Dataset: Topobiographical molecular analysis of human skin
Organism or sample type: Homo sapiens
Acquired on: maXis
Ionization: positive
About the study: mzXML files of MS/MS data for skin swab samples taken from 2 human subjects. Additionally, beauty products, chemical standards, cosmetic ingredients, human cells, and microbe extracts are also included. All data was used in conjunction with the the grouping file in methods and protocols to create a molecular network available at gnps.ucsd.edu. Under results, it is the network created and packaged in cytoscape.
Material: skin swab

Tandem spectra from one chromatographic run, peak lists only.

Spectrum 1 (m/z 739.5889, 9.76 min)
[
115.1106  5
145.1276  5
173.1526  11
174.1550  5
175.1321  5
232.2003  5
255.2428  4
347.2820  5
429.2760  4
714.0377  4
714.5490  4
728.0523  7
735.4921  10
735.7445  5
735.9950  24
736.4980  29
736.5690  100
737.0010  14
737.0719  85
737.5029  6
737.5699  36
738.0755  14
]

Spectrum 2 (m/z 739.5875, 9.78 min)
[
115.1121  10
117.0915  4
135.1198  2
173.1516  8
232.1952  2
289.7354  2
351.2945  2
390.9757  2
429.3332  2
698.4874  3
735.5012  8
735.9973  14
736.4962  27
736.5670  64
736.6835  3
736.9936  10
737.0695  100
737.1575  3
737.5010  3
737.5713  32
738.0079  4
738.0729  11
]

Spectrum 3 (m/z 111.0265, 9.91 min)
[
91.0075  12
92.0025  8
97.9521  19
98.9621  9
100.0128  100
100.9557  11
101.0113  13
102.0099  8
109.0185  18
]

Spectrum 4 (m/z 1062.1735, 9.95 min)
[
98.0667  4
110.0811  4
112.0870  12
117.0680  5
130.0742  5
141.1133  100
142.1167  23
325.2025  4
370.3527  5
394.1977  5
397.7940  4
619.3527  4
647.0670  6
673.1475  5
827.2917  5
876.4770  6
886.7899  5
900.4354  6
908.5134  5
908.9509  5
916.3986  6
1039.9351  6
]

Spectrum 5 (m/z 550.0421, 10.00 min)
[
115.9601  24
117.9589  9
161.0379  9
251.1814  7
320.8040  8
401.0721  9
433.9442  11
480.4294  9
494.0688  9
507.3301  7
508.9856  11
511.0313  8
526.4871  9
526.9898  100
527.4928  47
527.9852  10
529.4917  11
534.0012  9
537.5100  22
538.5007  70
539.5007  25
539.9784  8
]
